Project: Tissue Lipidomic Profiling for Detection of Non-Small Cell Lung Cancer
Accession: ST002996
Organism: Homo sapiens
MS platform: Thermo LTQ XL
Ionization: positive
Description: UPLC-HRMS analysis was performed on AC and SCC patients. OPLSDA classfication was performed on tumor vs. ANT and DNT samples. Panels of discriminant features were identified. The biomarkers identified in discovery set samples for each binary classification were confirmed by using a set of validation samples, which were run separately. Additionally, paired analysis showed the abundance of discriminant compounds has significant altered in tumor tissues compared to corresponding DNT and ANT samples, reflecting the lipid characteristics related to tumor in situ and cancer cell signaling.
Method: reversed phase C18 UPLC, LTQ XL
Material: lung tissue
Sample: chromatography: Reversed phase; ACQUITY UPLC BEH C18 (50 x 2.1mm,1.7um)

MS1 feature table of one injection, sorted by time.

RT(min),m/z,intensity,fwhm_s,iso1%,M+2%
5.39,752.5214,6.1e4,14,39,-
5.39,842.5894,4.9e4,14,33,-
5.39,526.4811,2.8e4,14,25,-
5.42,800.5793,1.4e5,14,43,5
5.42,780.5121,2.4e4,41,57,-
5.46,1208.7987,1.4e5,11,73,-
5.46,808.5114,5.7e4,13,37,-
5.50,762.5069,9.5e4,11,43,-
5.50,429.4043,7.5e4,19,-,-
5.50,864.5727,4.4e4,20,68,14
5.50,826.5734,3.8e4,13,73,-
5.50,864.5906,3.8e4,9,-,-
5.50,1238.8419,3.7e4,11,92,-
5.50,482.4556,3.6e4,13,-,-
5.50,675.6744,2.8e4,20,36,-
5.50,825.6462,2.5e4,17,-,-
5.50,367.3354,2.4e4,14,-,-
5.54,766.5371,5.7e4,20,47,-
5.60,508.4718,1.8e5,11,23,-
5.60,745.5063,5.3e4,11,-,-
5.66,846.5994,8.4e4,11,48,-
5.66,675.5166,7.3e4,15,-,-
5.66,786.5268,6.9e4,15,36,-
5.66,776.5791,3.2e4,27,53,-
5.72,812.5220,1.5e5,11,43,9
5.72,840.5738,1.1e5,15,44,-
5.72,798.5633,9.2e4,15,40,-
5.72,830.6013,3.1e4,19,-,-
5.72,830.5374,2.8e4,19,-,-
5.72,830.6149,2.6e4,15,-,-
5.79,723.5400,5.9e4,15,-,-
5.79,771.5218,5.9e4,11,-,-
5.79,1455.0895,4.6e4,11,73,-
5.79,738.5421,3.6e4,15,-,-
5.79,175.3921,3.1e4,11,-,-
5.79,1472.0670,3.1e4,22,73,-
5.85,620.5004,4.9e4,15,34,-
5.91,762.5277,2.2e5,15,31,9
5.91,841.5924,1.5e5,15,-,-
5.91,1169.7146,5.0e4,11,64,-
5.91,748.5480,3.0e4,26,-,-
5.97,742.5376,1.6e5,15,43,-
5.97,773.5326,4.2e4,15,-,-
5.97,719.5698,4.1e4,22,-,-
5.97,626.5345,4.0e4,15,-,-
5.97,705.5506,3.3e4,22,-,-
5.97,1475.0826,2.2e4,11,-,-
6.03,429.3723,1.9e5,19,-,-
6.03,429.4046,7.6e4,15,-,-
6.03,826.5939,6.4e4,19,59,-
6.03,926.5740,4.7e4,22,37,-
6.03,734.5692,3.8e4,15,-,-
6.03,197.2179,3.4e4,34,-,-
6.03,694.5620,3.3e4,15,-,-
6.03,182.6370,2.4e4,22,-,-
6.10,540.4980,1.4e5,19,33,-
6.10,730.5704,8.5e4,15,44,-
6.10,1486.0841,7.7e4,26,-,-
6.10,730.5149,6.2e4,26,57,-
6.10,730.5037,6.2e4,22,-,-
6.10,802.5950,3.4e4,33,-,-
6.10,752.5207,2.5e4,15,-,-
6.16,807.5970,1.8e5,15,-,-
6.16,1220.3262,1.3e5,11,-,-
6.16,828.5494,9.9e4,15,49,-
6.16,201.6450,8.4e4,15,-,-
6.16,584.5603,8.3e4,19,-,-
6.16,1192.8217,6.1e4,11,-,-
6.16,756.5015,6.0e4,15,-,-
6.16,712.4911,5.9e4,15,40,-
6.16,778.5357,4.9e4,19,-,-
6.16,1195.3324,4.9e4,26,-,-
6.16,756.6146,4.7e4,19,-,-
6.16,922.5378,4.3e4,19,-,-
6.16,201.8956,3.8e4,15,-,-
6.16,850.5368,3.6e4,15,-,-
6.16,199.0687,3.5e4,37,-,-
6.16,189.3914,2.7e4,22,-,-
6.16,1168.3135,2.3e4,19,-,-
6.22,727.5749,1.8e5,19,39,7
6.22,746.5124,1.5e5,22,51,12
6.22,806.6487,9.7e4,19,-,-
6.22,197.2142,8.8e4,19,-,-
6.22,795.5153,5.1e4,15,37,-
6.22,772.5481,4.8e4,19,-,-
6.22,1206.8211,4.7e4,15,-,-
6.22,1206.3419,4.6e4,19,60,-
6.22,1180.3167,4.2e4,19,168,-
6.22,189.1410,3.8e4,19,-,-
6.22,1193.3222,3.7e4,19,-,-
6.22,429.5889,3.6e4,30,-,-
6.22,251.1435,3.2e4,19,-,-
6.28,338.3416,1.5e5,15,-,-
6.28,834.5257,1.3e5,19,40,-
6.28,808.5117,1.2e5,19,44,-
6.28,105.0418,1.1e5,15,-,-
6.28,816.5739,8.8e4,15,42,41
6.28,480.7516,4.9e4,15,-,-
6.28,250.9561,4.8e4,22,-,-
6.28,199.0762,3.9e4,56,-,-
6.28,716.5229,3.7e4,15,-,-
6.28,142.0261,3.1e4,22,-,-
6.28,406.3288,3.0e4,15,-,-
6.35,838.5583,1.8e5,15,51,-
6.35,814.5694,1.6e5,15,-,-
6.35,1191.7902,1.6e5,11,-,-
6.35,752.5589,4.1e4,37,-,-
6.35,826.5420,2.6e4,22,-,-
6.35,860.5401,2.3e4,19,-,-
6.41,624.4174,1.2e5,19,43,-
6.41,1220.8294,3.8e4,26,-,-
6.41,652.5502,3.1e4,22,-,-
6.47,804.5496,1.5e5,19,-,-
6.47,195.6449,8.5e4,19,-,-
6.47,785.5924,7.7e4,22,-,-
6.47,1474.0860,5.7e4,11,-,-
6.47,195.8955,4.0e4,15,-,-
6.47,429.5837,3.3e4,37,-,-
6.47,782.8000,2.9e4,15,-,-
6.53,782.4944,1.4e5,19,-,-
6.53,810.5994,9.5e4,19,45,-
6.53,782.6834,8.5e4,22,-,-
6.53,1322.0967,7.0e4,11,73,-
6.53,882.5993,5.1e4,19,75,-
6.53,782.4131,4.6e4,15,-,-
6.53,783.6585,4.2e4,15,-,-
6.53,116.1429,2.3e4,51,-,-
6.59,721.5854,2.1e5,19,51,-
6.59,816.5881,1.8e5,15,55,-
6.59,586.4375,1.4e5,15,-,-
6.59,100.2878,1.3e5,15,-,-
6.59,712.5120,5.6e4,19,-,-
6.65,714.5068,2.0e5,15,31,-
6.65,429.3721,1.4e5,19,-,-
6.65,747.6020,5.4e4,15,-,-
6.65,824.5776,3.8e4,11,47,-
6.65,817.6375,3.6e4,19,-,-
6.72,740.5587,2.2e5,19,41,-
6.72,703.5751,5.7e4,19,-,-
6.78,738.5079,1.4e5,19,44,-
6.78,549.4110,1.0e5,11,-,-
6.78,928.5897,6.7e4,26,50,-
6.78,636.4953,4.3e4,15,-,-
6.78,835.5302,2.7e4,19,-,-
6.78,1477.0540,2.5e4,26,65,-
6.78,734.4972,2.4e4,30,-,-
6.84,756.5179,1.2e5,37,-,-
6.84,757.5316,7.2e4,30,-,-
6.84,757.5925,6.9e4,15,-,-
6.84,756.6005,6.0e4,30,-,-
6.84,756.4889,5.3e4,52,-,-
6.84,756.6167,4.4e4,15,-,-
6.84,760.5649,3.7e4,26,-,-
6.84,445.3667,2.8e4,19,-,-
6.90,197.2095,6.6e4,48,-,-
6.90,1496.0683,3.8e4,15,99,-
6.90,1296.0812,3.6e4,22,47,-
6.90,756.4445,2.4e4,19,-,-
6.96,807.6007,2.3e5,25,-,-
6.96,1244.7831,1.0e5,18,64,26
6.96,1227.7581,9.0e4,25,83,33
6.96,201.6451,6.9e4,18,21,-
6.96,1346.0981,6.9e4,15,-,-
6.96,820.5826,5.9e4,18,49,-
6.96,842.5889,5.7e4,25,55,-
6.96,828.5496,5.3e4,14,-,-
6.96,201.8956,2.9e4,14,-,-
6.96,810.5711,2.7e4,21,-,-
7.03,806.5437,1.5e5,21,53,-
7.03,806.6355,1.2e5,14,39,19
7.03,806.5060,1.1e5,14,41,-
7.03,806.6245,9.7e4,14,55,64
7.03,806.6462,8.5e4,14,53,-
7.03,806.6553,7.0e4,17,-,-
7.03,806.4786,6.3e4,14,-,-
7.03,836.5411,5.4e4,28,46,-
7.03,764.5712,5.1e4,17,-,-
7.03,807.4978,4.4e4,14,-,-
7.08,714.5424,6.3e4,17,-,-
7.08,197.2142,5.4e4,21,-,-
7.08,716.5577,5.2e4,32,51,-
7.08,1487.0317,3.4e4,14,124,-
7.08,778.5748,2.6e4,40,-,-
7.14,818.6043,7.6e4,17,44,-
7.14,747.5167,6.9e4,17,-,-
7.14,746.5114,3.9e4,17,-,-
7.14,575.5030,3.8e4,25,-,-
7.14,718.5810,3.5e4,17,-,-
7.19,742.5747,1.4e5,17,40,-
7.19,691.5749,1.1e5,14,-,-
7.19,904.5907,3.7e4,32,-,-
7.25,816.5886,1.7e5,21,50,-
7.25,884.6157,1.4e5,14,60,-
7.25,1024.6765,6.7e4,14,71,-
7.25,754.5740,5.0e4,11,26,-
7.25,1450.0804,3.9e4,14,-,-
7.32,740.5574,1.3e5,18,62,-
7.32,1476.0988,1.1e5,18,75,78
7.32,796.5839,1.0e5,11,-,-
7.32,706.4755,7.7e4,11,-,-
7.32,199.0743,4.2e4,22,-,-
7.38,835.6027,2.3e5,15,28,-
7.38,703.6201,1.6e5,19,40,21
7.38,703.4974,1.1e5,19,35,-
7.38,703.6659,8.6e4,19,42,-
7.38,703.6814,7.9e4,15,-,-
7.38,776.5791,6.4e4,15,-,-
7.38,1454.0607,6.0e4,22,76,-
7.38,176.6368,5.0e4,15,-,-
7.38,725.5552,4.5e4,15,-,-
7.38,704.4945,4.1e4,19,-,-
7.38,715.5490,3.7e4,28,-,-
7.44,1451.0926,1.9e5,15,125,61
7.44,1438.0857,1.6e5,15,67,24
7.44,704.6146,1.3e5,18,25,-
7.44,175.8962,9.6e4,19,-,-
7.44,769.5935,6.8e4,18,-,-
7.44,176.1468,4.1e4,19,-,-
7.44,703.8563,2.6e4,15,-,-
7.44,705.7481,2.3e4,15,-,-
7.50,703.5146,2.0e5,19,39,-
7.50,703.6336,2.0e5,19,47,-
7.50,185.3767,4.1e4,9,-,-
7.56,199.0667,5.2e4,32,-,-
7.56,174.0182,4.8e4,7,-,-
7.56,1467.0816,4.4e4,9,136,53
7.56,783.4376,3.2e4,9,-,-
7.56,888.5976,2.7e4,12,-,-
7.56,195.6451,1.3e5,16,-,-
7.56,199.0694,7.3e4,28,-,-
7.56,783.6703,6.4e4,10,-,-
7.56,273.5078,6.1e4,22,-,-
7.56,195.8956,5.9e4,15,-,-
7.56,782.3246,5.2e4,6,211,-
7.56,782.2898,4.8e4,9,146,-
7.56,1496.0695,4.7e4,22,75,-
7.56,782.3129,4.6e4,6,96,-
7.56,782.2508,4.4e4,10,91,-
7.56,782.8242,4.1e4,9,-,-
7.56,195.7702,3.5e4,14,-,-
7.56,618.5456,3.3e4,23,-,-
7.56,168.3491,2.9e4,14,-,-
7.56,783.4005,2.3e4,10,-,-
7.58,783.7896,4.3e4,3,-,-
7.58,168.2376,3.6e4,15,-,-
7.58,732.4689,2.5e4,8,-,-
7.58,1493.1134,2.5e4,11,-,-
7.59,782.4892,1.7e5,7,31,20
7.59,782.6930,1.1e5,12,36,-
7.59,782.4258,9.5e4,4,47,-
7.59,782.4372,8.3e4,16,-,-
7.59,199.0638,6.2e4,7,-,-
7.59,783.7299,5.7e4,10,-,-
7.59,792.5432,5.6e4,10,28,-
7.59,783.6950,5.2e4,12,-,-
7.59,199.0601,4.9e4,13,-,-
7.59,966.4747,3.8e4,23,-,-
7.59,898.5370,3.1e4,3,-,-
7.59,315.5863,2.5e4,25,-,-
7.61,786.5795,1.5e5,16,-,-
7.61,782.6755,1.2e5,13,48,-
7.61,782.4564,1.1e5,7,39,-
7.61,782.4105,1.1e5,5,-,-
7.61,783.6573,7.0e4,8,-,-
7.61,429.5464,4.8e4,23,-,-
7.61,808.7447,4.3e4,10,-,-
7.61,782.8867,4.2e4,12,80,-
7.61,782.2611,3.9e4,10,148,-
7.61,782.3027,3.6e4,8,-,-
7.61,808.4648,3.3e4,8,-,-
7.61,785.1163,3.2e4,7,-,-
7.62,783.6213,1.2e5,16,28,-
7.62,197.2031,1.2e5,6,-,-
7.62,783.4775,5.7e4,12,-,-
7.62,782.4024,5.4e4,16,120,-
7.62,782.3535,4.8e4,15,-,-
7.62,176.7973,4.3e4,8,-,-
7.62,176.6858,4.2e4,8,-,-
7.62,703.5285,3.3e4,4,-,-
7.63,721.5861,6.6e4,10,49,-
7.63,782.4668,5.4e4,7,-,-
7.63,808.6797,4.2e4,8,-,-
7.65,102.0908,8.2e4,8,-,-
7.65,807.5701,2.8e4,15,-,-
7.65,198.8570,2.6e4,6,-,-
7.66,816.5721,3.9e4,6,-,-
7.66,202.3995,2.8e4,11,-,-
7.68,202.1488,5.5e4,11,-,-
7.68,818.5889,2.5e4,16,75,-
7.69,808.6282,1.6e5,11,30,14
7.69,754.5750,1.1e5,7,42,-
7.69,736.5647,7.2e4,12,-,-
7.69,744.5540,3.2e4,9,-,-
7.69,808.7152,2.9e4,5,-,-
7.69,771.5726,2.8e4,12,-,-
7.69,1498.0854,2.2e4,9,-,-
7.71,808.5453,1.2e5,10,-,-
7.71,809.5577,1.1e5,12,-,-
7.71,809.6259,1.0e5,12,-,-
7.71,808.5202,6.0e4,6,-,-
7.71,732.7001,5.1e4,8,-,-
7.71,808.4761,4.5e4,6,-,-
7.71,1455.0617,3.9e4,11,48,-
7.71,171.2397,3.6e4,8,-,-
7.71,808.7528,3.4e4,5,-,-
7.71,798.5260,3.2e4,12,-,-
7.72,742.5737,9.5e4,10,62,-
7.72,766.5604,9.0e4,17,56,-
7.72,786.5262,6.5e4,11,49,-
7.72,733.4928,6.3e4,9,-,-
7.72,812.5413,4.6e4,12,49,-
7.72,171.1281,2.6e4,10,-,-
7.74,768.5896,1.0e5,9,-,-
7.74,780.5896,8.5e4,8,38,-
7.74,183.1409,7.9e4,11,-,-
7.74,740.5577,7.7e4,10,54,-
7.74,102.1272,6.9e4,12,-,-
7.74,754.5352,4.6e4,8,-,-
7.74,755.6063,4.1e4,16,-,-
7.74,183.3916,3.2e4,10,-,-
7.74,802.5581,2.8e4,7,-,-
7.74,162.6801,2.4e4,4,-,-
7.75,733.5860,1.4e5,11,18,-
7.75,733.5279,1.3e5,10,29,-
7.75,1480.0739,9.0e4,9,111,75
7.75,832.5834,5.7e4,4,-,-
7.75,733.6413,3.8e4,5,-,-
7.76,732.6481,6.3e4,7,47,-
7.76,834.5728,2.7e4,6,-,-
7.76,392.2870,2.5e4,9,-,-
7.78,770.5679,5.7e4,11,-,-
7.78,165.6825,5.1e4,4,-,-
7.78,311.0133,3.2e4,18,-,-
7.79,774.5415,9.6e4,7,52,-
7.79,165.5713,7.7e4,4,-,-
7.79,781.6187,7.2e4,6,-,-
7.79,186.3503,2.8e4,5,-,-
7.81,759.5291,2.3e5,8,44,-
7.81,1461.1365,1.1e5,14,88,47
7.81,758.7444,6.8e4,5,-,-
7.82,759.5127,1.5e5,18,-,-
7.82,758.4480,1.5e5,16,-,-
7.82,758.3234,6.9e4,16,-,-
7.82,904.5882,6.2e4,10,47,-
7.82,780.5495,5.7e4,10,44,-
7.82,758.1976,4.7e4,17,-,-
7.82,759.8028,3.6e4,10,-,-
7.82,861.6186,3.2e4,11,-,-
7.84,794.6037,3.6e4,9,-,-
7.84,760.6775,2.7e4,7,-,-
7.85,758.3851,8.8e4,14,60,-
7.85,199.0646,6.6e4,7,-,-
7.85,199.0619,4.5e4,10,-,-
7.85,758.1340,3.7e4,12,-,-
7.87,758.2433,7.4e4,6,149,-
7.87,758.2747,6.7e4,14,-,-
7.87,928.5890,6.7e4,12,58,-
7.87,759.6886,5.8e4,7,71,-
7.87,758.9019,5.1e4,16,77,-
7.87,758.2589,4.9e4,11,-,-
7.87,759.2684,4.5e4,15,-,-
7.87,759.8776,4.4e4,7,70,-
7.87,759.7922,4.4e4,6,-,-
7.87,760.7944,4.3e4,6,-,-
7.87,760.7828,4.3e4,9,-,-
7.87,759.2021,3.4e4,10,-,-
7.87,758.1137,3.3e4,12,-,-
7.87,1173.3336,2.6e4,5,-,-
7.88,758.4859,2.2e5,13,41,20
7.88,758.6955,1.7e5,18,49,24
7.88,197.2057,1.3e5,18,-,-
7.88,759.6649,1.1e5,17,40,-
7.88,758.8744,7.0e4,15,72,-
7.88,759.3982,6.4e4,12,120,-
7.88,761.0014,6.1e4,17,45,-
7.88,759.4183,5.2e4,14,102,-
7.88,758.0629,4.6e4,8,-,-
7.88,759.3180,3.9e4,10,-,-
7.88,758.9610,3.6e4,9,137,-
7.88,757.9843,3.1e4,16,-,-
7.88,103.1112,2.7e4,33,-,-
7.88,379.0383,2.4e4,7,-,-
7.89,199.0671,7.9e4,6,-,-
7.89,758.2368,5.6e4,19,70,-
7.89,758.9521,5.3e4,13,-,-
7.89,757.5725,4.7e4,15,90,-
7.89,966.4448,4.5e4,15,-,-
7.89,759.1578,3.8e4,11,-,-
7.89,758.1230,3.3e4,4,-,-
7.89,241.6136,3.3e4,16,-,-
7.89,197.1257,3.2e4,16,-,-
7.89,759.8918,3.2e4,10,-,-
7.89,760.7565,3.0e4,7,-,-
7.89,758.0982,3.0e4,8,-,-
7.89,759.0974,2.9e4,9,198,-
7.91,189.6450,1.8e5,20,-,-
7.91,758.3592,7.5e4,16,87,-
7.91,758.3411,7.3e4,16,71,-
7.91,758.2666,7.0e4,16,-,-
7.91,758.8406,6.7e4,9,68,-
